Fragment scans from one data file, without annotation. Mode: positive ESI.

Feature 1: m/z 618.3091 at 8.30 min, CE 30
72.0812=999
217.0821=931
101.0713=589
106.0502=469
345.1406=405
258.1086=332
84.0447=310
129.1025=283
84.0811=228
102.0553=225
86.0968=214
241.0820=208
145.0975=197
228.1344=187
328.1142=182
600.3350=181
363.1513=171
357.1769=145
235.0927=136
60.0447=119
189.0874=111
173.0921=106

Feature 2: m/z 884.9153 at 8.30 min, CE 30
129.0984=999
204.1307=754
230.1466=422
505.2596=368
84.0767=347
404.2115=284
333.1739=263
315.1633=247
259.0893=186
147.1090=165
186.1202=141
74.0560=139
231.0943=115
72.0767=108
599.2653=107
212.1359=97
130.0825=87
241.0786=84
342.1269=82
506.2625=80
173.0884=72
604.3284=71

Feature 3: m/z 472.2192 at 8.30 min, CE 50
120.0807=999
86.0964=322
72.0808=183
84.0444=114
70.0652=110
366.1446=105
121.0840=67
392.1239=61
102.0549=52
233.1647=49
338.0771=43

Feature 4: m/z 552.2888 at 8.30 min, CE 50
86.0968=999
159.0766=121
131.0818=113
70.0656=113
69.0703=109
71.0859=107
183.1131=105
57.0703=100
95.0859=78
173.1288=73
201.0871=70
85.1016=66
81.0702=61
286.1515=56
102.0553=52
288.2034=48
84.0447=47
110.0715=47
112.0872=46
147.0768=46
259.0923=45
115.0868=44

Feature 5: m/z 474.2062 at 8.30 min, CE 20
72.0789=999
253.1333=614
469.9537=588
469.7032=576
474.2047=501
404.2134=464
217.0806=453
189.0855=354
74.0582=310
470.2036=287
454.5224=238
204.1328=200
333.1760=170
421.4995=144
129.1005=127
454.8562=117
470.4547=113
465.1977=109
315.1656=104
102.0531=89
405.2163=85
60.0424=84

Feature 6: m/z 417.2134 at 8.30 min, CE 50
70.0652=999
98.0601=66
127.0866=60
110.0713=55
155.0815=45

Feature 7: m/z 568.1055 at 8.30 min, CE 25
312.1163=999
488.1482=473
568.1046=219
313.1195=98
489.1510=75

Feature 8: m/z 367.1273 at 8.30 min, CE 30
321.1221=999
277.0958=412
233.0695=164
251.0803=108
207.0537=89
322.1255=84
344.0035=74
253.8851=53
189.0430=51
105.0332=48
343.8814=48
325.9922=45
315.8858=43
298.9362=42

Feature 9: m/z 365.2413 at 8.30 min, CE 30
194.1151=999
190.0861=54
195.1189=46

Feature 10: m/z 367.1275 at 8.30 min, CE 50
163.0278=999
207.0539=939
233.0696=510
189.0433=383
56.9648=366
119.0015=297
251.0802=271
181.0383=238
137.0120=162
225.8902=162
277.0957=162
243.9011=134
84.9596=122
145.0170=111
210.0439=74
100.9908=72
84.0807=62
161.0120=54
253.8850=50
176.9382=49
84.0442=48
69.0697=46

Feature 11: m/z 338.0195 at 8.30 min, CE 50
105.0335=999
179.0025=779
56.9648=509
210.0437=471
132.9819=470
134.0963=466
131.9742=340
55.9344=324
209.0134=298
84.9597=252
95.0491=240
149.9848=219
192.0330=210
205.9899=206
176.9382=195
225.8906=189
265.0269=185
205.0156=166
208.0057=161
191.0028=158
151.9917=150
162.0548=147

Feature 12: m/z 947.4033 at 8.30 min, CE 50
84.0764=999
129.0981=805
189.0831=354
102.0507=255
72.0764=237
84.0400=212
217.0781=197
126.0507=182
130.0820=162
120.0766=137
154.0459=135
171.0725=125
204.1304=121
60.0400=105
147.1087=94
353.1101=83
74.0556=75
335.0990=70
186.1198=69
482.1696=60
56.0450=54
315.1628=49

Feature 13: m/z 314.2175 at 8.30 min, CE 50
84.9586=999
56.9636=517
89.0587=376
176.9377=313
102.9693=296
84.0797=229
120.9798=183
192.9100=143
57.0687=138
105.0325=136
91.0531=125
218.9042=125
194.9488=117
158.9271=107
212.9212=106
210.9207=101
84.0431=92
259.0633=81
194.9110=79
221.9142=79
105.0689=72
51.9387=68

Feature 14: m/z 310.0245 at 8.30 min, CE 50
105.0335=999
56.9648=715
179.0027=433
55.9344=329
210.0437=317
84.9596=309
131.9742=267
132.9821=252
263.9050=210
209.0134=209
205.9900=191
149.9846=177
95.0490=169
224.0004=155
192.0333=136
72.0443=120
265.0270=113
151.9919=106
191.0026=104
118.0650=90
150.9840=87
204.0104=86

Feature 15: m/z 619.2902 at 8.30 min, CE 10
619.2900=999
217.0813=88
613.2861=44
613.6203=39
353.1921=35
505.2614=34
204.1335=25
404.2134=23
613.9541=21
189.0862=18
576.2459=17
474.2011=17
426.7265=13
353.6933=12
346.1238=12
333.1760=10
120.0798=10
604.3303=9
502.7111=8
576.7467=8
474.7029=5
506.2641=5

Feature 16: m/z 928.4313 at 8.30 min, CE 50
84.0766=999
129.0983=932
120.0768=335
189.0834=321
217.0785=221
102.0509=214
204.1308=195
84.0403=190
72.0765=181
130.0823=173
74.0558=138
126.0510=115
147.1090=111
171.0727=102
154.0461=101
173.0884=89
315.1635=83
173.1248=83
145.0933=82
186.1198=66
244.0897=65
213.0836=62

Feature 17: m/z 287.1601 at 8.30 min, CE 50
84.9587=999
82.0642=566
110.0592=479
56.9637=378
102.9694=312
112.1112=256
184.9196=204
120.9801=193
166.9089=174
56.0484=163
86.0955=157
84.0435=115
148.8984=112
263.9051=111
226.8936=107
67.0532=75
55.9333=72
180.8879=71
81.0690=70
102.0541=68
212.9144=66
70.0640=66

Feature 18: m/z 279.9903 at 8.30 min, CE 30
105.0334=999
210.0437=168
149.0233=146
236.0229=84
192.0331=67
254.0335=64
84.9596=55
208.0055=52

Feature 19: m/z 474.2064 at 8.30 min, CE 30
72.0789=999
189.0856=524
204.1330=506
74.0581=426
129.1005=402
404.2134=320
217.0807=314
84.0789=286
60.0424=269
102.0532=238
315.1655=222
333.1764=172
171.0750=159
154.0482=136
173.0905=130
126.0532=124
84.0426=117
253.1334=98
145.0956=89
186.1222=86
147.1112=84
130.0845=71

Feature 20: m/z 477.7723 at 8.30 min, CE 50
70.0654=999
127.0867=750
155.0817=510
86.0967=182
72.0810=138
84.0446=94
217.0383=80
101.0710=72
129.0660=71
115.0867=68
183.1493=64
112.0868=58
240.0976=56
360.1989=56
102.0550=54
197.1035=53
175.1191=42
185.1650=42
257.1608=42

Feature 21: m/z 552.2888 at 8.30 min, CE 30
86.0968=999
201.1236=230
183.1130=215
173.1286=214
254.1499=104
159.0767=104
545.3021=79
416.2620=75
131.0817=59
239.2371=52
69.0702=52
87.1000=52
71.0858=46
95.0858=45
299.1361=44
85.1013=43
147.0766=42

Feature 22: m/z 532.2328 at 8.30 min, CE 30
129.1021=999
216.1343=806
74.0600=632
221.1284=562
286.1033=533
120.0806=516
175.0712=512
268.0922=309
84.0443=298
182.0811=277
249.1235=270
240.0978=197
136.0753=197
203.0661=195
157.0606=193
484.2395=188
269.1127=169
231.1127=167
277.1181=166
185.0554=163
110.0711=159
130.0496=145

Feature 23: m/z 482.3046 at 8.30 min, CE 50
154.0862=999
172.0967=174
197.1284=170
171.1128=115
196.1443=110
155.0894=67
153.1022=61
184.1206=55
367.2330=51
215.1391=47
214.1551=45

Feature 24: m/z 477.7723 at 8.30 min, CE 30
155.0817=999
127.0868=514
268.1657=363
70.0654=296
86.0968=239
459.2672=198
240.1706=170
339.2394=124
217.0385=103
331.2092=81
183.1495=77
156.0849=70
211.1442=67
235.0491=65
72.0810=65
302.1356=59
269.1698=53
367.2346=44
185.1651=42

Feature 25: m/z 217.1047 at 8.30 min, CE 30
217.1046=999
121.0284=145
213.0070=136
114.9716=127
56.9649=65
187.0278=64
200.1280=48
97.0285=45
84.9598=36
198.1125=35
194.9825=31
73.0285=28
169.0172=27
176.9719=26
126.0914=26
85.0285=25
194.9966=21
132.9821=20
80.9479=15
189.0070=15
72.0808=14
69.0336=14

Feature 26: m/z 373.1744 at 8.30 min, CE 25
130.0642=999
285.1343=981
84.0433=882
130.0489=654
147.0756=627
257.1390=425
110.0703=398
241.0813=357
324.1453=314
344.1190=277
101.0699=213
244.9289=191
328.1241=156
286.1381=143
135.0019=132
102.0539=129
308.8983=115
129.0648=108
89.0584=104
133.0847=104
222.1126=93
258.1078=93

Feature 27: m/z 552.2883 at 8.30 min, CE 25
86.0966=999
201.1234=384
173.1286=237
254.1499=230
183.1130=194
239.2371=106
545.3043=88
159.0764=86
147.0765=81
303.1778=78
416.2614=70
359.1928=53
57.0700=53
299.1348=51
69.0700=50
317.1458=47
71.0857=44
95.0857=43
87.1000=42

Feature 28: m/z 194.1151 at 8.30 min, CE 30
194.1153=999
138.0663=675
89.0598=163
152.0707=91
56.9650=78
110.0714=63
146.9966=48
70.0653=48
161.0122=34
140.0298=32
137.0710=32
142.9783=31
129.9791=31
134.0602=29
114.9716=29

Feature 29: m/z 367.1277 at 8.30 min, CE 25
321.1219=999
277.0958=109
322.1252=73
343.8814=52
298.9366=43
90.9763=41

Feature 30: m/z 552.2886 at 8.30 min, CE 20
86.0968=999
201.1236=677
254.1500=410
147.0767=340
173.1286=319
552.2880=291
303.1775=201
545.3038=151
183.1130=144
416.2615=129
359.1924=111
430.2283=108
272.1606=83
159.0765=81
341.1826=80
299.1355=63
317.1461=56
202.1271=54
412.2192=51
87.1000=51
239.2372=50
255.1533=48

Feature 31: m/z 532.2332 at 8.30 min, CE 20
286.1034=999
182.0813=667
203.0663=477
484.2405=435
269.1133=424
175.0714=403
304.1142=268
74.0602=247
84.0446=206
433.1713=198
136.0757=197
249.1232=169
120.0808=163
221.1284=147
231.1126=145
258.1084=112
397.2081=111
216.1343=106
88.0393=102
287.1062=101
422.1970=98
129.1023=82

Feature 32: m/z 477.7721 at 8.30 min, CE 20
155.0817=999
268.1657=930
339.2391=648
477.7720=597
367.2338=510
127.0868=435
459.2674=421
240.1707=305
86.0968=270
331.2091=217
70.0654=130
269.1687=94
460.2702=90
340.2425=82
322.2133=78
217.0385=70
368.2374=59
156.0849=56
87.0918=56
185.1651=47
72.0811=44
332.2121=40

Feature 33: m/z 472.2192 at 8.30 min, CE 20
472.2189=999
102.0551=114
463.2132=68
187.0715=45
76.0395=43
240.1342=30
84.0446=27
72.0808=24
205.0818=20
130.0498=18
382.1722=17
442.2029=16
268.1291=13
194.1150=11
463.7145=11
241.0817=10
299.1175=8
298.1027=8
244.0924=7
337.1517=6
261.0754=6
463.7088=6

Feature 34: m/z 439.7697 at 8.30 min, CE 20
439.7696=999
270.1811=19
172.0964=17
418.2735=14
154.0860=10

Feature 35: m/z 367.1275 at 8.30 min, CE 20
321.1220=999
322.1257=76

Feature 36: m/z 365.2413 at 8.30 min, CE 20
194.1151=999
195.1187=51
190.0864=49

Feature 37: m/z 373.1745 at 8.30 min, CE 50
110.0703=999
84.0434=898
130.0641=673
130.0489=304
212.1176=194
257.1391=168
120.0798=157
83.0593=144
324.1453=139
159.0908=87
285.1341=81
210.0428=65
170.0593=48
138.0653=46
101.0699=45
131.0675=45
111.0737=41

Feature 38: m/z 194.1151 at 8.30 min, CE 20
194.1152=999
89.0598=38
138.0663=13
133.0861=8

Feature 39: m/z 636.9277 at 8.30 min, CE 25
612.2487=999
612.5826=957
597.9075=791
186.0636=696
597.5735=639
606.2446=467
612.9171=443
598.2426=377
606.5795=369
204.1344=278
158.0686=270
582.8976=261
567.1950=242
591.9030=232
505.2619=228
583.2324=199
606.9137=181
591.5704=150
565.6833=143
592.2386=134
583.5648=132
613.2502=122

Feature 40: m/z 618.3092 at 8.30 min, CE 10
618.3089=999
600.3347=21
363.1506=18
235.0922=17
565.7853=14
217.0817=13
549.2497=8

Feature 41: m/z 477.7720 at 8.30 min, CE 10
477.7717=999
367.2343=28
268.1655=23
87.0917=21
419.2316=12
155.0811=10

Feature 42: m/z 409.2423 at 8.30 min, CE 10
265.1521=999
409.2418=568
266.1559=69

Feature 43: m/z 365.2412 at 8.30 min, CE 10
194.1151=999
195.1185=56

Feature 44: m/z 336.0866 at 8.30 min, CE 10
336.0865=999
149.0229=27
313.2045=13
295.8824=11
313.8905=11
295.0593=10
317.9003=9
312.9556=6

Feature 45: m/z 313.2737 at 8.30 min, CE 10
313.2736=999
271.9588=111
248.9004=105
230.8904=55
229.0260=25
91.0541=20
149.0232=18
266.9109=18
295.2269=17
272.9615=15
289.9697=15
283.1760=13
273.0165=12
181.0834=9

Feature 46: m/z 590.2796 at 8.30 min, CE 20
120.0796=999
505.2613=543
578.2721=433
578.6063=389
353.1917=348
72.0796=290
74.0589=200
204.1334=196
404.2136=195
578.9407=165
201.1224=150
302.6680=143
102.0538=136
426.7262=136
173.1274=135
574.2489=135
421.6793=132
450.1905=128
241.0811=124
506.2646=122
584.2758=114
353.6933=111

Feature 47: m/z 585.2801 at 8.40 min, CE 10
585.2796=999
585.6137=896

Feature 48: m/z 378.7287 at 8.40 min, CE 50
154.0862=999
197.1285=277
172.0968=154
171.1128=152
153.1022=150
196.1445=90
110.0964=84
155.0895=77
126.0913=47
82.0652=47
110.0600=46
270.1814=42

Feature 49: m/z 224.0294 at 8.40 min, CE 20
224.0294=999
105.0335=35
205.9899=35
201.0435=34
141.9585=33
180.0395=27
179.0027=23
113.9636=20
200.9726=15
62.9817=13
199.9966=13
156.9824=13
159.9691=12
155.9745=11
183.0328=10
206.9978=9
206.0397=8
182.9618=8
149.0232=8
137.9640=8
95.0854=7
176.9805=6

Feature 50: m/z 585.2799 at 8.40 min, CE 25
585.2797=999
186.1232=763
514.2425=486
110.0707=420
514.5769=383
579.6085=380
579.2763=316
579.9422=218
351.1771=208
508.2391=191
214.1181=173
508.5733=167
514.9110=141
550.5934=131
430.7040=121
333.1666=120
550.9286=96
72.0802=86
481.2284=81
225.0979=72
573.6022=72
573.9357=68

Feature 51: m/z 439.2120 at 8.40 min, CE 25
120.0804=999
359.2037=586
272.1716=525
60.0440=447
175.1187=180
186.1234=135
110.0709=115
360.2068=100
397.7960=98
88.0389=86
121.0837=81
415.8059=76
180.1052=72
273.1751=66
207.1125=65
351.1774=51
255.1448=46
86.0961=41
87.0550=40

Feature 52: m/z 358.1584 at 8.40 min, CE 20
253.0791=999
358.1583=739
254.0826=74

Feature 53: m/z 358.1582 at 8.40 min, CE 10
358.1582=999
253.0790=45
316.9025=12
334.9958=11
294.9269=8
335.8497=7
293.8980=7
334.9134=6

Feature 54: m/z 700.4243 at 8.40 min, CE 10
700.4240=999
224.0292=6

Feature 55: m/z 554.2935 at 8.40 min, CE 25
234.1086=999
147.0766=777
554.2932=464
199.1806=296
237.1347=290
86.0967=226
130.0501=212
217.0820=196
72.0811=145
227.1755=134
209.1398=86
216.0980=86
423.1984=71
110.0716=60
203.1028=59
199.0715=58
352.1616=56
549.2417=55
235.1101=55
101.0712=46
60.0447=43

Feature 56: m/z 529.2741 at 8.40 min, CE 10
529.2736=999
239.1138=10

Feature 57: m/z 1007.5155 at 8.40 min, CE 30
110.0717=999
462.2823=931
490.2771=842
619.3202=790
267.1090=676
380.1930=521
591.3247=440
251.1504=348
335.2078=344
732.4038=337
704.4091=253
362.1825=248
655.3048=191
249.0984=181
601.3092=158
285.1197=150
156.0771=135
573.3140=134
223.1557=134
239.1140=127
508.2511=123
351.1669=114

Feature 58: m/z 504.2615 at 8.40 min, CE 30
86.0967=999
148.0607=876
84.0447=562
102.0552=560
259.0927=513
241.0821=377
258.1087=331
130.0501=305
365.6797=304
101.0712=289
352.7081=228
495.7483=217
375.2190=214
129.1025=198
490.2772=183
310.1636=161
366.7054=155
110.0715=143
408.2242=142
240.1345=142
276.1193=137
351.6821=122

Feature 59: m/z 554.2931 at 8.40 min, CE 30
147.0766=999
234.1086=996
237.1347=639
86.0967=457
130.0501=446
209.1398=400
199.1806=356
554.2935=343
217.0820=323
72.0811=289
110.0715=248
549.2414=166
235.1207=155
60.0447=128
423.1986=120
352.1616=120
227.1754=119
199.0714=118
216.0981=108
101.0712=85
84.0446=80
102.0552=73

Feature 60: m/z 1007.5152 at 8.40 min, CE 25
619.3196=999
732.4036=785
490.2772=760
655.3042=380
462.2820=370
1007.5139=338
860.4619=298
591.3255=245
267.1090=244
380.1928=237
704.4086=229
110.0717=210
601.3093=130
620.3220=130
733.4069=124
251.1507=110
335.2079=109
285.1198=88
491.2798=80
362.1823=73
768.3904=71
493.2765=69

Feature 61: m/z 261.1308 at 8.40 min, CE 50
56.9649=999
120.0807=893
84.9597=846
86.0965=443
261.1307=418
165.9234=328
102.9702=205
84.0808=199
129.9024=186
147.9130=178
91.0542=165
93.0700=150
55.9344=150
111.8919=126
105.0698=121
55.0542=119
67.0542=115
79.0541=115
93.0571=108
106.0649=108
69.0698=99
183.9341=97

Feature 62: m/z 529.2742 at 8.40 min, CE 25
239.1140=999
352.1977=312
195.0878=221
529.2733=158
222.0874=148
351.2063=122
423.2348=106
240.1179=102
167.0930=102
211.1190=92
286.6852=80
166.0613=68
353.2012=52
110.0715=47
495.5910=46
350.1821=43
351.7079=42

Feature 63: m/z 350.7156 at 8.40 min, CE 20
278.1785=999
269.1734=595
341.7101=105
206.1434=104
171.1128=100
172.0968=73
286.6920=62
214.1551=57
350.7157=51
154.0862=50
189.1234=49

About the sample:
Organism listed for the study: Homo sapiens
Project: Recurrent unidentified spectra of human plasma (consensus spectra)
